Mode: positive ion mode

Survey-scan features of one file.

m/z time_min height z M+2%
220.113 2.71 4.4e2 1 -
219.128 2.73 2.1e2 - -
404.129 2.77 2.0e2 - -
219.045 2.84 1.4e2 1 -
203.137 2.85 1.5e2 - -
219.043 2.85 1.5e2 - -
233.142 2.86 9.4e1 - -
474.142 2.93 7.8e2 1 -
319.123 2.93 1.2e2 - -
298.086 3.03 3.0e2 - -
501.094 3.05 3.8e2 1 -
229.149 3.09 9.3e1 - -
235.140 3.10 1.5e2 - -
265.147 3.12 1.4e2 - -
448.166 3.14 9.9e2 - -
449.175 3.15 2.5e2 - -
700.100 3.15 1.1e2 1 -
205.093 3.20 4.8e2 - -
189.069 3.20 1.8e2 - -
307.157 3.22 1.8e2 - -
561.204 3.26 4.6e2 1 -
359.212 3.30 1.4e2 - -
231.165 3.35 2.8e2 - -
693.027 3.47 8.6e1 - -
347.115 3.55 9.6e1 - -
438.166 3.57 1.9e2 - -
582.114 3.60 2.3e3 1 7
1161.187 3.60 2.2e2 1 -
693.027 3.61 3.0e2 1 -
613.088 3.61 2.0e2 1 -
563.104 3.61 1.4e2 - -
580.103 3.61 1.3e2 - -
436.150 3.62 1.1e2 - -
438.167 3.64 2.0e2 - -
177.054 3.64 1.9e2 - -
727.145 3.66 1.0e2 - -
449.085 3.67 9.4e1 1 -
743.150 3.71 1.6e2 1 -
158.962 3.75 8.6e1 - -
408.158 3.77 2.4e2 - -
265.148 3.79 1.1e2 - -
608.068 3.79 9.3e1 - -
582.112 3.80 5.2e3 1 9
1741.277 3.80 5.8e2 1 48
1161.194 3.80 5.3e2 1 23
563.102 3.80 3.2e2 1 -
1214.103 3.80 1.4e2 1 56
584.303 3.80 1.4e2 - -
580.102 3.81 3.2e2 - -
579.095 3.81 2.5e2 - -
613.099 3.81 2.1e2 1 -
406.144 3.84 1.4e2 1 -
727.150 3.84 1.0e2 - -
408.157 3.85 2.6e2 - -
245.180 3.87 1.8e2 - -
1145.202 3.88 1.4e2 - -
566.120 3.89 2.2e3 1 -
547.112 3.89 1.9e2 - -
233.080 3.90 1.2e2 - -
723.042 3.91 1.7e2 1 -
209.151 3.92 1.2e2 - -
612.124 3.92 3.2e3 1 9
665.038 3.92 1.4e2 - -
449.080 3.93 2.5e2 1 -
610.112 3.93 1.8e2 - -
664.022 3.93 1.4e2 - -
643.104 3.93 1.3e2 - -
609.099 3.93 9.6e1 - -
515.105 3.94 1.5e2 - -
727.153 3.97 3.2e2 1 -
422.138 3.98 1.6e2 - -
595.124 4.00 2.8e2 1 -
337.042 4.01 1.4e2 - -
1183.112 4.04 1.2e2 - -
567.119 4.06 2.1e3 1 -
547.106 4.06 6.1e2 1 -
1693.295 4.06 5.7e2 1 -
1129.206 4.06 4.4e2 1 23
245.180 4.06 1.9e2 - -
567.794 4.06 1.9e2 - -
1696.305 4.06 1.1e2 - -
568.470 4.06 1.1e2 - -
587.099 4.06 9.1e1 - -
956.049 4.08 1.0e2 - -
957.054 4.08 1.0e2 1 -
727.153 4.08 1.2e2 - -
1295.079 4.08 1.0e2 1 -
340.056 4.09 9.4e2 1 -
730.999 4.09 1.3e2 - -
787.171 4.09 9.2e1 - -
611.120 4.10 2.3e2 1 -
449.074 4.12 2.4e3 - -
450.085 4.12 7.5e2 1 -
448.081 4.13 9.7e1 - -
773.132 4.14 1.4e2 1 -
565.095 4.16 6.1e3 - -
566.119 4.16 3.0e3 1 7
547.107 4.16 3.3e2 - -
587.103 4.16 1.0e2 - -
611.126 4.19 8.6e1 - -
595.121 4.22 2.6e3 - -
610.224 4.25 1.2e2 - -
237.182 4.27 8.4e1 - -
596.130 4.29 3.5e3 1 8
433.089 4.29 3.8e2 1 -
648.039 4.29 1.8e2 - -
649.038 4.29 1.5e2 1 -
1242.124 4.29 1.3e2 - -
648.031 4.30 1.6e2 - -
536.197 4.30 8.5e1 - -
480.192 4.35 1.1e3 1 -
741.151 4.36 8.5e1 - -
179.069 4.38 1.3e2 - -
758.143 4.39 4.4e3 1 -
565.119 4.39 2.8e2 1 -
756.136 4.39 1.2e2 - -
787.140 4.41 7.9e3 1 12
626.138 4.42 3.6e3 1 8
482.207 4.42 1.0e3 1 6
463.098 4.42 2.0e2 - -
678.040 4.43 1.4e2 - -
679.043 4.43 1.0e2 - -
535.108 4.45 9.5e2 - -
480.193 4.46 9.2e2 1 -
579.137 4.47 8.9e1 - -
496.188 4.50 1.1e2 - -
482.207 4.51 6.2e2 - -
801.161 4.51 1.5e2 - -
771.155 4.51 1.4e2 1 -
683.094 4.52 1.5e3 1 12
653.088 4.52 2.4e2 1 -
596.123 4.52 1.1e2 - -
279.161 4.55 1.2e2 - -
433.088 4.56 6.1e2 1 -
496.189 4.57 1.1e2 - -
757.140 4.58 2.6e2 - -
787.150 4.59 2.8e2 1 -
347.150 4.62 1.5e2 - -
339.055 4.64 5.6e2 - -
503.158 4.65 1.2e3 1 -
311.114 4.65 3.2e2 - -
323.115 4.65 2.5e2 1 -
538.193 4.65 2.2e2 - -
669.126 4.65 1.1e2 1 -
543.147 4.65 9.0e1 - -
594.111 4.65 8.3e1 - -
757.140 4.66 7.2e2 1 -
593.109 4.66 2.5e2 1 -
520.161 4.66 1.3e2 - -
787.151 4.68 2.1e2 - -
147.044 4.68 3.6e2 - -
165.055 4.68 9.7e1 - -
463.095 4.71 6.3e2 1 -
449.083 4.74 4.2e2 1 -
339.057 4.74 2.8e2 1 -
339.061 4.75 2.7e2 1 -
655.142 4.75 1.1e2 1 -
479.088 4.76 1.2e2 - -
577.118 4.76 9.1e1 - -
321.048 4.77 1.1e2 - -
577.124 4.81 1.0e2 - -
802.164 4.85 5.0e3 1 9
177.054 4.85 8.4e1 - -
742.147 4.86 2.8e3 1 10
1571.290 4.86 1.1e2 1 -
771.125 4.87 1.1e4 - -
772.153 4.87 6.5e3 1 8
493.102 4.87 1.1e3 1 -
331.063 4.87 1.0e3 1 -
1541.272 4.87 1.2e2 1 -
825.065 4.89 1.2e2 1 -
793.138 4.89 9.8e1 - -
385.109 4.90 1.2e2 - -
655.139 4.91 7.0e2 1 -
515.124 4.95 4.0e2 1 10
207.065 4.95 9.1e1 - -
567.133 4.96 1.5e2 1 -
355.106 4.96 8.7e1 - -
347.060 4.98 1.4e2 - -
671.140 4.99 1.9e2 1 -
595.128 5.00 1.3e2 - -
569.272 5.03 1.2e2 - -
639.145 5.04 2.7e3 1 -
609.139 5.07 2.4e2 1 -
577.113 5.10 1.1e3 1 -
447.160 5.11 8.8e1 - -
625.132 5.12 6.7e2 1 -
741.146 5.12 1.3e3 1 13
317.018 5.12 1.7e2 - -
569.145 5.13 1.5e2 - -
594.224 5.14 9.4e1 - -
801.161 5.15 3.4e2 1 -
594.233 5.16 9.4e1 - -
771.154 5.17 1.4e3 1 12
799.107 5.18 1.0e2 - -
353.066 5.23 7.4e2 - -
354.076 5.23 1.5e2 - -
859.123 5.26 1.2e3 1 11
985.180 5.29 2.1e3 1 19
495.110 5.29 7.7e2 - -
